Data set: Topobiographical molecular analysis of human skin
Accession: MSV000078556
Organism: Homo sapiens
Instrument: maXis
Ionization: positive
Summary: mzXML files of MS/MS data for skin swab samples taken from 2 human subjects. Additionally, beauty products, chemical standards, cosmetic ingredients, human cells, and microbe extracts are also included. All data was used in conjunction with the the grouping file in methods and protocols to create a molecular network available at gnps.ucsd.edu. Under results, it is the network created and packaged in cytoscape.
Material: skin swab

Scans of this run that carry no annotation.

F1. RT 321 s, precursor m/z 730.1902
idx	m/z	height
1	105.0316	14
2	133.0962	6
3	143.1139	6
4	149.0603	16
5	150.0643	8
6	160.9947	8
7	185.1317	6
8	189.0585	6
9	197.0133	24
10	215.0228	10
11	238.0267	8
12	244.0088	6
13	268.0325	6
14	284.1350	6
15	312.0581	7
16	312.1322	6
17	416.0637	77
18	416.2593	6
19	417.0745	9
20	434.0738	100
21	435.0816	17
22	730.1824	6

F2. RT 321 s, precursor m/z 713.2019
idx	m/z	height
1	105.0331	10
2	149.0600	19
3	160.9912	22
4	179.0027	22
5	185.1263	9
6	197.0132	12
7	208.1214	8
8	215.0202	18
9	221.1484	8
10	230.0045	8
11	233.0417	10
12	337.1094	8
13	389.0865	11
14	399.0732	100
15	400.0787	25
16	401.0884	9
17	417.0878	47
18	418.0881	18
19	451.3544	8
20	555.1243	8
21	555.6725	8
22	556.3101	9

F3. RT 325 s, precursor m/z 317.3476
idx	m/z	height
1	97.0625	6
2	105.0332	36
3	106.0359	6
4	135.0839	6
5	147.1133	6
6	149.0608	100
7	150.0312	6
8	150.0623	22
9	157.1315	6
10	163.1493	6
11	180.1239	6
12	189.1691	6
13	202.1082	6
14	205.0555	6
15	206.8787	6
16	208.1761	6
17	211.1528	7
18	245.2304	10
19	251.0846	7
20	261.0965	6
21	261.2218	6
22	262.2221	6

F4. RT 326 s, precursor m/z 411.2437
idx	m/z	height
1	110.9790	8
2	119.0846	7
3	123.0794	8
4	130.0641	11
5	130.9794	8
6	133.0673	7
7	133.1017	8
8	154.0071	7
9	157.0692	10
10	165.0911	8
11	185.0129	7
12	185.1562	7
13	221.1723	7
14	225.1431	7
15	273.1656	9
16	311.1603	7
17	324.1659	8
18	328.1712	9
19	364.1541	8
20	370.1961	8
21	409.1992	100
22	409.3001	11

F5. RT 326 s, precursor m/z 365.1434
idx	m/z	height
1	133.0903	44
2	243.0979	48
3	267.1580	38
4	280.9239	39
5	283.9912	30
6	285.2558	31
7	323.1701	100
8	324.1713	52
9	333.7121	41
10	334.1989	30
11	341.1732	55
12	345.1767	36
13	345.2394	34
14	357.2180	31
15	363.1456	36
16	363.2188	20
17	363.2593	30

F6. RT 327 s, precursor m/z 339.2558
idx	m/z	height
1	117.0692	4
2	125.9880	5
3	141.9557	9
4	159.9728	5
5	171.9627	5
6	175.0371	5
7	185.1291	5
8	186.9894	5
9	195.1315	5
10	196.1243	5
11	199.0726	5
12	210.0909	5
13	211.1010	9
14	212.0783	4
15	229.1160	4
16	293.2102	5
17	299.1270	4
18	319.2217	4
19	322.1554	5
20	337.1042	100
21	337.1903	4
22	337.2364	6

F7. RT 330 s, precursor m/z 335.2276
idx	m/z	height
1	105.0330	29
2	133.1062	38
3	149.0615	100
4	150.0636	35
5	153.0217	29
6	195.0843	31
7	222.2349	35
8	237.2244	31
9	247.2120	29
10	317.0798	42
11	317.2194	58
12	331.7137	32
13	333.1750	26
14	333.2050	22

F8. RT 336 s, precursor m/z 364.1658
idx	m/z	height
1	95.0516	11
2	139.1125	8
3	141.1137	8
4	145.0231	8
5	163.1467	9
6	165.0799	8
7	191.1062	9
8	210.9881	10
9	220.1061	11
10	223.1042	8
11	237.2214	7
12	246.0256	9
13	270.2245	8
14	287.2133	8
15	293.2216	8
16	323.1640	11
17	341.1656	7
18	355.2216	8
19	364.1607	100

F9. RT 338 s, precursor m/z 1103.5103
idx	m/z	height
1	189.0068	88
2	191.1035	73
3	236.1785	77
4	356.1855	92
5	433.2056	88
6	481.3186	100
7	686.2857	81
8	748.8369	96
9	783.0091	77
10	869.1208	77
11	908.2711	73
12	966.4923	81
13	1098.6198	62
14	1099.5564	100

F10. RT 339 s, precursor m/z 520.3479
idx	m/z	height
1	98.9816	25
2	104.1103	26
3	105.0717	21
4	105.1125	22
5	109.1020	22
6	124.9994	44
7	163.0716	23
8	179.0554	22
9	184.0738	100
10	185.0784	34
11	239.1299	26
12	273.1902	24
13	276.1987	21
14	289.1742	23
15	323.1339	21
16	323.9027	27
17	373.2433	27
18	489.3641	23
19	507.4817	23
20	512.1458	22
21	516.5058	23
22	517.3027	32

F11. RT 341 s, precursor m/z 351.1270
idx	m/z	height
1	96.9960	89
2	120.0937	100
3	150.9727	82
4	226.1017	85
5	239.1300	70
6	249.0411	74
7	250.9271	70
8	279.1505	63
9	289.1812	85
10	295.2189	89
11	307.1056	70
12	307.1509	82
13	313.2833	52
14	317.2536	82
15	320.6871	70
16	329.1625	74
17	349.1969	67
18	349.2356	52

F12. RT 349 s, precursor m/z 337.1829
idx	m/z	height
1	125.9880	70
2	149.0587	85
3	154.0787	82
4	155.0680	93
5	177.1214	100
6	187.1581	82
7	252.1474	89
8	257.2462	93
9	313.2083	74
10	319.0869	78
11	335.2268	74

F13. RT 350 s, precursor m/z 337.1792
idx	m/z	height
1	149.0976	49
2	223.9217	37
3	233.8956	43
4	243.0660	41
5	281.8544	41
6	291.9091	37
7	298.1618	37
8	335.2214	75
9	337.1797	100

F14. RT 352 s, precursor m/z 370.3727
idx	m/z	height
1	105.0688	8
2	133.9678	6
3	135.1209	8
4	141.1090	6
5	165.0952	7
6	179.9851	6
7	252.0621	6
8	261.1382	7
9	272.1562	6
10	291.0910	7
11	302.0743	7
12	313.1203	6
13	370.3676	100

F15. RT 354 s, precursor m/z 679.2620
idx	m/z	height
1	97.0645	6
2	133.0627	7
3	165.0722	6
4	175.1109	6
5	191.1419	7
6	223.0627	7
7	224.1210	6
8	250.1529	6
9	317.1295	6
10	337.1039	100
11	338.0626	8
12	338.1090	24
13	339.2431	6
14	344.1542	7
15	353.2036	9
16	365.1377	48
17	366.1420	18
18	399.1831	6
19	512.5825	6
20	523.0148	6
21	658.4386	6
22	659.4257	6

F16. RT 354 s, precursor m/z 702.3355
idx	m/z	height
1	105.0354	12
2	106.0374	4
3	148.1232	2
4	163.0741	24
5	164.0803	3
6	165.0825	2
7	215.0155	2
8	227.1959	2
9	231.1217	2
10	237.1633	2
11	343.1533	14
12	344.1519	3
13	360.1776	5
14	365.1359	100
15	366.1349	4
16	369.9437	2
17	373.1167	2
18	385.2688	3
19	423.0981	3
20	675.0559	2

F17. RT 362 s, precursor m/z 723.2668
idx	m/z	height
1	105.0328	4
2	133.0856	4
3	137.1343	4
4	158.9635	4
5	196.0992	4
6	216.0282	4
7	220.9771	4
8	279.0575	4
9	315.1569	4
10	347.2518	4
11	365.1320	6
12	370.2380	4
13	379.7123	4
14	380.6970	5
15	381.1093	100
16	382.1119	36
17	383.1143	14
18	427.0854	4
19	552.1541	4
20	679.9717	5
21	681.3151	4
22	721.4673	10

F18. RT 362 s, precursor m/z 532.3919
idx	m/z	height
1	98.9737	5
2	105.0346	15
3	133.0821	8
4	147.0845	6
5	163.0776	16
6	177.1107	7
7	178.1175	6
8	179.0007	8
9	215.0207	6
10	233.0904	5
11	361.7752	6
12	362.1282	100
13	363.1323	14
14	364.1216	8
15	370.1156	5
16	389.2240	5
17	403.2342	9
18	503.1413	8
19	504.1400	6
20	515.3573	31
21	516.3632	6
22	517.3623	6

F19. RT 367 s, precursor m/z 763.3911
idx	m/z	height
1	146.9840	3
2	203.0456	2
3	221.0547	4
4	243.0967	3
5	321.1429	7
6	365.1367	19
7	366.1406	6
8	419.1800	4
9	421.2325	100
10	422.2341	16
11	423.2374	4
12	435.0891	2
13	437.0884	6

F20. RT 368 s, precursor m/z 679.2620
idx	m/z	height
1	105.0595	8
2	163.1544	7
3	215.1612	8
4	221.1411	6
5	239.1391	9
6	261.1606	8
7	283.2445	8
8	311.1848	9
9	323.1947	7
10	325.1707	7
11	333.2182	9
12	337.1071	53
13	337.1959	6
14	338.1072	23
15	340.1640	7
16	352.8238	10
17	365.1343	100
18	366.1367	35
19	367.1408	5
20	559.7529	11
21	651.5338	7
22	653.4585	7

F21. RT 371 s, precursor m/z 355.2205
idx	m/z	height
1	93.0694	10
2	107.0698	100
3	108.0743	8
4	170.1969	8
5	187.0247	7
6	191.1059	9
7	246.9180	7
8	261.1218	8
9	274.0647	10
10	275.2458	5
11	275.2707	9
12	290.0434	8
13	306.1302	8
14	313.1726	10
15	313.2836	10
16	314.3382	8
17	331.3018	14

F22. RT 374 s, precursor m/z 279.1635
idx	m/z	height
1	93.0350	7
2	93.0695	10
3	121.0278	16
4	122.0296	5
5	135.0788	5
6	148.9422	5
7	149.0236	100
8	150.0278	17
9	167.0333	10
10	183.1705	5
11	205.0298	5
12	220.2094	6
13	223.0917	6
14	233.9350	5
15	238.1655	5
16	239.1346	8
17	246.2330	5
18	247.1714	11
19	260.0727	5
20	261.1414	5
21	263.2371	9
22	275.1511	6

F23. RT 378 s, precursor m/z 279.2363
idx	m/z	height
1	95.0876	8
2	107.0853	11
3	121.0672	8
4	121.1164	9
5	131.0863	8
6	135.1173	7
7	149.0239	100
8	149.0945	18
9	150.0305	17
10	150.0968	19
11	165.1257	9
12	167.1476	7
13	168.9233	11
14	181.1239	7
15	209.1555	7
16	217.1956	13
17	219.2108	14
18	236.1416	8
19	243.2048	10
20	244.2130	12
21	277.2274	9
22	279.2327	16

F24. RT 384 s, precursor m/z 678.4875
idx	m/z	height
1	119.0523	7
2	133.0880	7
3	147.0798	7
4	247.2010	12
5	265.1568	8
6	279.1208	7
7	283.1744	7
8	289.2657	9
9	291.2309	7
10	292.2455	8
11	314.2683	8
12	315.1889	7
13	338.1082	7
14	349.1849	9
15	365.1387	40
16	382.8688	8
17	382.9233	7
18	396.9382	7
19	466.8133	7
20	645.3829	7
21	661.4555	17
22	678.4791	100

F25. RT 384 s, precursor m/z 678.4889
idx	m/z	height
1	109.0626	5
2	119.0480	4
3	128.1552	5
4	133.0834	6
5	137.1343	4
6	177.1171	4
7	247.2111	7
8	256.1790	4
9	263.1275	5
10	273.2232	5
11	275.1524	4
12	277.1578	4
13	337.1064	5
14	339.1516	4
15	365.1364	25
16	366.1333	5
17	369.1716	6
18	395.1813	5
19	485.7251	4
20	661.4502	19
21	662.4579	16
22	678.4792	100

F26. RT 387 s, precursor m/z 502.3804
idx	m/z	height
1	121.0674	8
2	133.0864	27
3	177.1077	14
4	189.0940	8
5	210.1109	8
6	239.1528	12
7	253.1506	10
8	291.2308	17
9	292.2310	10
10	316.1776	13
11	335.2571	11
12	359.2060	33
13	360.2027	17
14	361.2202	9
15	401.7490	9
16	407.3364	44
17	408.3388	11
18	424.3664	27
19	485.3447	100
20	486.3460	23
21	487.3530	9
22	499.3073	9

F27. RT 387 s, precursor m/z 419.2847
idx	m/z	height
1	133.0846	49
2	134.0736	47
3	151.1485	39
4	163.0753	100
5	175.1423	43
6	198.8903	37
7	226.8944	43
8	267.0830	37
9	272.1494	41
10	328.0593	37
11	331.0477	37
12	333.2434	43
13	337.0979	59
14	353.1971	78
15	413.3076	37
16	417.3047	31

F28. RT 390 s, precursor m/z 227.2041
idx	m/z	height
1	95.0834	15
2	97.0668	28
3	97.0991	13
4	107.0854	23
5	109.1016	25
6	111.0808	19
7	111.1171	24
8	113.0950	12
9	121.1031	37
10	125.0963	17
11	126.1051	14
12	135.1152	35
13	136.1210	14
14	139.1110	57
15	149.1295	15
16	153.1296	21
17	163.9415	29
18	167.1940	12
19	191.1792	100
20	192.1826	19
21	209.1900	41
22	210.1914	19

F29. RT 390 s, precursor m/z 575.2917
idx	m/z	height
1	105.0327	8
2	138.0227	4
3	142.9381	6
4	146.9857	4
5	149.0580	8
6	152.0273	4
7	163.0769	5
8	195.0066	5
9	195.0589	8
10	239.0922	9
11	275.2017	4
12	277.1378	4
13	280.1116	5
14	296.1411	5
15	309.1182	4
16	336.2700	5
17	455.3318	13
18	469.1096	5
19	471.3347	8
20	492.3488	6
21	494.3039	8
22	575.2855	100

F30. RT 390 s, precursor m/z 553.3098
idx	m/z	height
1	100.0844	5
2	106.0011	5
3	120.0762	4
4	124.0363	5
5	133.0873	8
6	146.1120	4
7	178.1149	5
8	191.1446	4
9	191.1831	5
10	202.9625	4
11	271.1763	4
12	278.1582	4
13	284.1620	5
14	337.1137	5
15	342.1984	5
16	443.2479	4
17	468.3936	6
18	473.3458	100
19	474.3450	36
20	475.3486	4
21	539.4119	5
22	551.3547	10

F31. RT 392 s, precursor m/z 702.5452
idx	m/z	height
1	125.0970	6
2	177.9213	6
3	214.0312	8
4	221.1352	12
5	244.2110	8
6	285.8537	8
7	307.1682	6
8	316.1460	6
9	319.1970	7
10	341.0226	7
11	377.1985	7
12	407.9818	8
13	512.8256	8
14	517.3693	7
15	552.2805	7
16	614.2510	9
17	619.3119	9
18	675.8619	7
19	678.1380	8
20	681.2999	7
21	685.5082	28
22	702.5356	100

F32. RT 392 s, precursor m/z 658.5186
idx	m/z	height
1	133.0858	22
2	177.1165	23
3	188.1003	23
4	243.1744	21
5	252.1315	20
6	271.2631	19
7	285.1449	22
8	289.0762	20
9	344.9439	22
10	353.8105	20
11	415.2381	32
12	419.2179	21
13	459.2768	32
14	517.3784	20
15	523.2557	20
16	602.3747	22
17	615.3896	19
18	641.4802	100
19	642.4810	32
20	643.4863	25
21	650.4281	20
22	655.3658	21

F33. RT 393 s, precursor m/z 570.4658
idx	m/z	height
1	89.0553	5
2	111.0816	5
3	128.1529	5
4	133.0851	9
5	154.9980	5
6	166.0929	5
7	178.1186	5
8	199.1217	5
9	221.1383	12
10	271.2582	6
11	283.1731	5
12	315.2864	9
13	328.2035	5
14	371.2279	17
15	372.2168	6
16	481.2921	5
17	485.1030	5
18	529.0106	5
19	538.8508	5
20	553.4286	69
21	554.4351	21
22	570.4576	100

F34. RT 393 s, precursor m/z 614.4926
idx	m/z	height
1	133.0849	12
2	177.1109	12
3	207.0532	7
4	208.1387	9
5	221.1424	11
6	239.1483	8
7	266.1644	7
8	290.1758	8
9	306.1619	7
10	309.1964	7
11	317.0834	7
12	320.7510	8
13	371.2372	7
14	415.2521	11
15	441.2786	8
16	524.8439	9
17	539.4094	7
18	597.4569	42
19	598.4603	36
20	600.3951	7
21	609.8438	9
22	614.4842	100

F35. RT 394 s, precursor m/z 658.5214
idx	m/z	height
1	127.1469	22
2	146.0880	22
3	171.1061	23
4	175.1134	24
5	177.1133	30
6	205.1379	22
7	271.2647	32
8	304.1302	28
9	309.1959	22
10	315.2840	51
11	331.1744	23
12	349.1810	23
13	353.2123	22
14	383.7132	25
15	392.2658	23
16	543.3826	36
17	561.3941	98
18	562.4022	47
19	573.1199	22
20	597.4781	24
21	641.4837	100
22	642.4801	66

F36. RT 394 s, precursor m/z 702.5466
idx	m/z	height
1	133.0858	12
2	177.1147	12
3	221.1380	15
4	227.1221	7
5	251.8064	9
6	265.1716	13
7	283.2612	7
8	333.1891	8
9	353.2235	10
10	365.1448	8
11	389.3064	7
12	393.2036	7
13	397.2310	7
14	418.2210	7
15	481.2877	9
16	605.4260	17
17	606.4656	7
18	621.3915	7
19	685.5001	34
20	686.5213	9
21	700.3291	9
22	702.5363	100

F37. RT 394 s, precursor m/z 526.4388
idx	m/z	height
1	101.0575	6
2	133.0855	20
3	134.0898	7
4	165.0952	6
5	177.1133	7
6	199.1248	6
7	221.1389	7
8	227.2271	7
9	239.1423	7
10	316.2957	8
11	327.2000	56
12	328.2009	9
13	367.2489	7
14	464.8608	8
15	465.3826	13
16	465.4611	7
17	507.3642	11
18	509.4039	100
19	510.4125	64
20	511.4088	13
21	512.4118	7
22	526.4314	86

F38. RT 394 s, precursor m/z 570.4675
idx	m/z	height
1	155.0971	9
2	177.1127	32
3	178.1150	7
4	221.1366	9
5	223.1429	8
6	227.2353	8
7	241.1109	8
8	245.0817	7
9	271.2661	19
10	272.2696	10
11	274.7930	9
12	309.1866	14
13	315.2829	14
14	315.3371	8
15	347.1667	8
16	350.1849	7
17	371.2258	25
18	528.9880	8
19	540.4999	8
20	553.4316	100
21	554.4349	31
22	555.4277	10

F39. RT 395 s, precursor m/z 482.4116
idx	m/z	height
1	133.0849	19
2	177.1143	8
3	179.1326	9
4	199.1268	9
5	220.0295	8
6	235.9952	8
7	239.1563	10
8	239.8099	8
9	260.9230	8
10	265.1599	11
11	283.1779	52
12	284.1253	8
13	315.2870	14
14	316.3016	8
15	360.2342	8
16	377.3294	10
17	384.7305	8
18	417.1688	8
19	461.2713	8
20	465.3789	100
21	466.3824	29
22	482.4052	27

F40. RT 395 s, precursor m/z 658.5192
idx	m/z	height
1	147.0798	5
2	177.1117	8
3	189.0395	7
4	221.1442	4
5	241.0862	4
6	242.9605	4
7	295.1040	4
8	305.2131	5
9	315.2904	5
10	350.1514	4
11	508.7906	5
12	519.0711	4
13	561.3956	10
14	562.3966	18
15	563.4092	5
16	583.4229	4
17	583.5670	4
18	638.0449	4
19	641.4798	16
20	642.4811	17
21	643.4881	7
22	658.5097	100

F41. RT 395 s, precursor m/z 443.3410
idx	m/z	height
1	133.0880	84
2	252.1600	76
3	343.3470	96
4	405.3318	96
5	407.3195	100
6	423.3639	52
7	441.3181	60
8	441.3498	76

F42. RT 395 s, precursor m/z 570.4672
idx	m/z	height
1	103.0417	7
2	117.0914	6
3	127.1511	6
4	133.0874	15
5	177.1135	17
6	221.1358	12
7	223.1636	6
8	271.2645	9
9	321.1856	6
10	327.1988	8
11	353.2333	8
12	371.2293	16
13	377.3181	6
14	426.3389	6
15	439.9016	6
16	453.4987	6
17	465.3717	6
18	525.9833	6
19	553.4316	100
20	554.4346	30
21	555.4407	9
22	568.3892	6

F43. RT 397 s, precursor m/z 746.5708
idx	m/z	height
1	203.1183	6
2	221.1349	13
3	247.1369	7
4	248.1569	6
5	254.1432	7
6	271.2679	7
7	283.2597	9
8	372.2606	8
9	393.2587	7
10	405.0194	7
11	419.0833	7
12	550.4035	8
13	648.4872	6
14	649.4493	27
15	650.4546	12
16	662.2239	7
17	685.1606	6
18	700.0777	7
19	710.3995	6
20	729.5285	18
21	730.5388	6
22	746.5640	100

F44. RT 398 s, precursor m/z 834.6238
idx	m/z	height
1	113.1319	5
2	147.0725	5
3	176.9996	5
4	252.0904	5
5	260.8394	4
6	269.9892	6
7	277.0981	5
8	498.2353	5
9	545.6656	5
10	619.6976	4
11	634.0784	5
12	659.1680	5
13	684.1047	5
14	719.5005	5
15	737.1094	5
16	737.5003	8
17	738.5028	10
18	739.4979	8
19	804.4326	4
20	813.3836	5
21	817.5892	9
22	834.6152	100

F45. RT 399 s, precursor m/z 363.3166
idx	m/z	height
1	105.0656	30
2	133.0895	46
3	163.0761	54
4	169.1929	26
5	177.1133	27
6	195.1231	100
7	213.2283	19
8	243.0992	27
9	243.1836	30
10	299.1924	29
11	302.9145	30
12	327.2821	29
13	363.3113	64

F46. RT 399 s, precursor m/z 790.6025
idx	m/z	height
1	89.0571	30
2	133.0833	37
3	179.1273	27
4	193.0846	34
5	209.1496	27
6	222.1431	28
7	227.1311	37
8	267.1708	31
9	283.1126	28
10	283.2646	30
11	288.1710	28
12	325.0775	32
13	327.1996	30
14	445.1880	27
15	536.0301	39
16	591.3425	51
17	655.3759	34
18	773.5594	100
19	774.5593	38
20	774.6058	34
21	787.0416	28
22	788.5594	30

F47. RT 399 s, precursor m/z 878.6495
idx	m/z	height
1	133.0908	8
2	154.0885	8
3	185.0804	9
4	197.0163	10
5	251.1538	7
6	287.1492	7
7	325.1957	7
8	337.0981	8
9	360.7890	8
10	485.3044	13
11	527.1786	7
12	613.6055	7
13	641.2979	7
14	746.8466	7
15	774.0055	7
16	776.5756	8
17	781.5233	19
18	782.5294	10
19	861.2607	7
20	862.6124	9
21	876.1503	8
22	878.6375	100

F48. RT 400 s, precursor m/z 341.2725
idx	m/z	height
1	105.0353	69
2	122.1064	25
3	131.0840	22
4	163.0738	100
5	183.1758	22
6	209.8921	26
7	248.0849	26
8	300.9385	23
9	327.1994	24

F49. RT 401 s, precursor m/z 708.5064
idx	m/z	height
1	97.0625	10
2	181.0990	12
3	203.9182	10
4	245.1843	9
5	248.0442	9
6	250.8955	10
7	274.1704	10
8	283.2645	10
9	313.2574	9
10	325.1901	9
11	334.1624	10
12	365.1429	8
13	377.2292	12
14	506.1366	6
15	515.3588	11
16	620.7226	11
17	686.5978	9
18	699.7780	10
19	704.5335	19
20	705.9608	9
21	708.4971	100

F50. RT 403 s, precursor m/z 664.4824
idx	m/z	height
1	105.0738	45
2	142.0007	32
3	163.0223	37
4	177.1080	32
5	180.1184	32
6	211.9681	29
7	221.1426	32
8	300.1043	29
9	300.9923	29
10	325.1997	99
11	326.2039	29
12	327.2137	34
13	340.1199	29
14	352.1817	34
15	363.2477	29
16	365.1338	85
17	366.1383	100
18	441.8300	32
19	543.3876	31
20	639.8536	31
21	653.3923	34
22	662.3928	37

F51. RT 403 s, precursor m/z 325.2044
idx	m/z	height
1	126.0973	37
2	135.1162	37
3	137.0993	31
4	160.9852	34
5	163.1492	39
6	193.1177	34
7	261.9001	34
8	263.9084	39
9	266.2552	31
10	267.2705	100
11	269.1319	68
12	285.2762	79
13	286.2858	34
14	303.2877	39
15	304.2932	39
16	316.9630	32

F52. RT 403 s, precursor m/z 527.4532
idx	m/z	height
1	89.0590	7
2	113.1340	19
3	133.0858	29
4	177.1131	10
5	196.0379	7
6	222.1460	10
7	223.1516	7
8	255.2332	22
9	265.1577	8
10	283.1777	12
11	285.1817	7
12	309.1870	7
13	315.2960	11
14	319.1318	9
15	327.2018	89
16	328.2016	18
17	328.2358	7
18	480.2153	7
19	494.8198	7
20	509.4023	100
21	510.4031	35
22	511.4003	9

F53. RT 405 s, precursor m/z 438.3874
idx	m/z	height
1	97.9696	7
2	113.1383	11
3	133.0868	32
4	134.0867	12
5	151.0987	8
6	153.9084	7
7	177.1146	24
8	178.1150	7
9	183.2118	16
10	221.1376	13
11	239.1493	100
12	240.1503	22
13	241.1505	7
14	243.1527	9
15	293.8860	6
16	310.1756	7
17	316.3016	6
18	355.2819	18
19	356.2873	10
20	410.2257	7
21	421.3533	90
22	422.3578	33

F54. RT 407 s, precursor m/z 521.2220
idx	m/z	height
1	108.0909	100
2	123.0462	61
3	133.0879	70
4	174.8977	64
5	239.0898	58
6	243.1556	70
7	248.0942	79
8	285.1749	64
9	315.2697	64
10	320.8755	70
11	338.2780	61
12	365.8745	58
13	404.2315	73
14	418.7455	73
15	435.1688	58
16	489.4915	76
17	515.2006	73
18	519.1946	70

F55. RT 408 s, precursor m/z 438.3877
idx	m/z	height
1	92.9468	5
2	107.0784	7
3	133.0858	15
4	149.9727	6
5	173.1275	7
6	177.1143	23
7	196.1271	5
8	227.2301	7
9	239.1492	92
10	240.1515	9
11	271.2601	10
12	299.2681	7
13	304.0401	6
14	337.3720	5
15	342.2169	8
16	355.2755	10
17	356.2869	9
18	377.3256	9
19	393.1918	7
20	421.3517	100
21	422.3533	23
22	438.3833	8

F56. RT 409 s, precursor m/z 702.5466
idx	m/z	height
1	133.0834	10
2	177.1119	6
3	215.0505	8
4	217.1841	9
5	221.1309	8
6	271.2714	8
7	283.2621	8
8	309.1786	8
9	315.2846	6
10	359.2463	8
11	365.1338	11
12	383.2034	9
13	435.9659	8
14	503.3012	6
15	504.3101	8
16	523.5970	8
17	566.8121	10
18	573.0250	9
19	610.6790	9
20	685.5153	15
21	686.5146	6
22	702.5404	100

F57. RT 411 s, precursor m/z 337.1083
idx	m/z	height
1	155.0402	7
2	198.0335	7
3	199.0194	7
4	219.8763	10
5	248.1227	8
6	279.1009	9
7	295.1336	6
8	296.1193	7
9	313.1556	9
10	315.1924	7
11	335.1780	4
12	337.1051	100

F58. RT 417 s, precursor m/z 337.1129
idx	m/z	height
1	111.1214	100
2	146.9953	63
3	189.1597	75
4	191.0676	63
5	210.0966	59
6	272.1266	75
7	335.1862	44
8	335.2536	59

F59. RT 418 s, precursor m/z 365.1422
idx	m/z	height
1	137.1367	28
2	143.0023	30
3	153.0022	32
4	169.0579	29
5	228.1842	25
6	229.2200	30
7	243.1027	29
8	251.0540	30
9	257.0995	27
10	273.0984	30
11	283.1393	40
12	285.2760	29
13	301.1387	47
14	303.1505	100
15	321.1558	82
16	322.1485	29
17	324.1356	25
18	337.1604	34
19	339.1605	39
20	362.1786	25
21	362.2219	27
22	363.2971	27

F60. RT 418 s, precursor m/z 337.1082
idx	m/z	height
1	119.0914	7
2	153.0932	7
3	186.0230	7
4	207.0933	8
5	235.1653	7
6	319.2362	6
7	335.1776	11
8	337.1066	100

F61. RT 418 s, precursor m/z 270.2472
idx	m/z	height
1	95.0892	8
2	97.1018	7
3	109.0958	8
4	123.1160	7
5	134.9523	8
6	135.1163	8
7	139.1111	7
8	147.1160	9
9	159.0690	7
10	187.1718	7
11	191.1822	16
12	193.1911	6
13	211.2063	35
14	212.2087	8
15	229.2152	100
16	230.2198	25
17	231.1459	7
18	247.2261	60
19	248.2308	7
20	261.2459	6
21	268.1544	9

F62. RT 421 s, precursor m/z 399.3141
idx	m/z	height
1	242.0475	83
2	243.0693	100
3	335.1850	100
4	338.8421	92
5	371.0003	83
6	397.2706	71

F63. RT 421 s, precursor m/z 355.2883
idx	m/z	height
1	113.0792	42
2	118.0869	52
3	151.1463	46
4	258.8913	42
5	275.9382	38
6	277.2243	50
7	284.1692	38
8	317.1830	44
9	331.1786	38
10	331.3083	100
11	333.9740	38
12	353.2657	28
